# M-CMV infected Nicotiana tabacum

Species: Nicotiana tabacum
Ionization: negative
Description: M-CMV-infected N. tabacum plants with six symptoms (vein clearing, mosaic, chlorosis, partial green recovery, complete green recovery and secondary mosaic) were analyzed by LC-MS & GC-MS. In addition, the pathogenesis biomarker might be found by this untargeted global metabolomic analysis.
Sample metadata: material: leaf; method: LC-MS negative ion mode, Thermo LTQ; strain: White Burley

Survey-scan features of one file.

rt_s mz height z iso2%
47 216.9 3.7e3 - -
47 240.0 1.6e3 - -
47 288.1 8.1e2 - -
47 278.1 3.7e3 - -
47 144.2 2.4e3 - -
47 383.9 1.4e3 - -
47 294.1 1.1e3 - -
48 204.1 1.8e3 - -
48 310.3 1.8e3 - -
48 357.8 9.6e2 - -
48 98.2 2.0e3 - -
48 86.2 2.0e3 - -
48 282.6 1.9e3 - -
48 317.8 6.6e2 - -
48 110.2 5.0e2 - -
49 312.8 8.4e2 - -
49 311.5 8.1e2 - -
49 281.9 7.0e2 - -
49 334.0 6.7e2 - -
49 200.3 1.0e3 - -
49 319.5 6.1e2 - -
50 372.0 5.3e2 - -
50 234.1 2.1e3 - -
50 417.5 4.8e2 - -
52 665.2 6.2e2 - -
53 156.5 1.2e3 - -
53 333.2 1.1e3 - -
53 389.0 5.0e2 - -
54 260.0 3.3e3 - -
54 309.2 6.9e2 - -
54 404.9 6.4e2 - -
54 304.0 3.5e3 - -
54 264.9 1.2e3 - -
54 370.5 9.5e2 - -
55 258.3 7.3e2 - -
56 388.9 6.6e2 - -
57 234.1 1.3e3 - -
57 374.8 9.6e2 1 -
57 428.5 4.9e2 - -
57 309.1 1.6e3 - -
58 267.6 5.8e2 - -
58 536.3 5.6e2 1 -
59 260.8 1.2e3 - -
59 292.1 7.5e2 - -
59 353.6 7.1e2 - -
59 335.7 5.6e2 - -
60 244.1 6.9e2 - -
60 322.2 5.0e2 - -
61 327.2 2.0e3 1 -
61 277.1 7.3e2 - -
61 243.1 1.7e3 - -
61 280.4 7.7e2 - -
61 393.2 6.5e2 - -
61 252.2 5.1e2 - -
62 305.0 3.8e3 1 6
62 342.1 7.9e2 - -
63 172.1 1.7e3 - -
63 297.1 1.2e3 - -
63 311.1 9.3e2 - -
63 253.1 1.4e3 - -
64 312.1 2.2e3 - -
64 326.5 9.4e2 - -
64 204.2 7.6e2 - -
64 461.2 6.4e2 - -
64 359.2 4.2e3 1 12
64 493.3 3.8e3 1 11
64 338.1 2.2e3 1 16
64 417.0 1.9e3 1 -
64 459.1 1.8e3 - -
64 358.2 1.5e3 - -
64 368.6 1.3e3 - -
64 551.2 1.3e3 1 23
64 567.2 1.3e3 - -
64 331.1 9.5e2 - -
64 271.0 9.5e2 - -
64 701.2 9.2e2 1 -
64 401.1 8.3e2 - -
64 325.1 6.6e2 - -
64 447.1 6.6e2 - -
64 479.2 5.6e2 - -
64 475.1 5.4e2 - -
64 569.1 5.0e2 - -
64 385.2 4.9e2 1 -
64 685.2 4.8e2 1 -
65 148.1 4.0e3 - -
65 202.1 2.9e3 - -
65 249.1 1.8e3 - -
65 402.1 1.8e3 1 -
65 303.1 1.3e3 - -
65 405.1 1.3e3 1 -
65 308.1 1.2e3 - -
65 206.1 1.1e3 - -
65 404.1 8.9e2 - -
65 893.3 8.6e2 - -
65 337.0 7.0e2 - -
65 397.0 6.9e2 - -
65 419.2 6.3e2 - -
65 268.0 7.1e2 - -
66 279.2 3.2e3 - -
66 234.5 6.8e2 - -
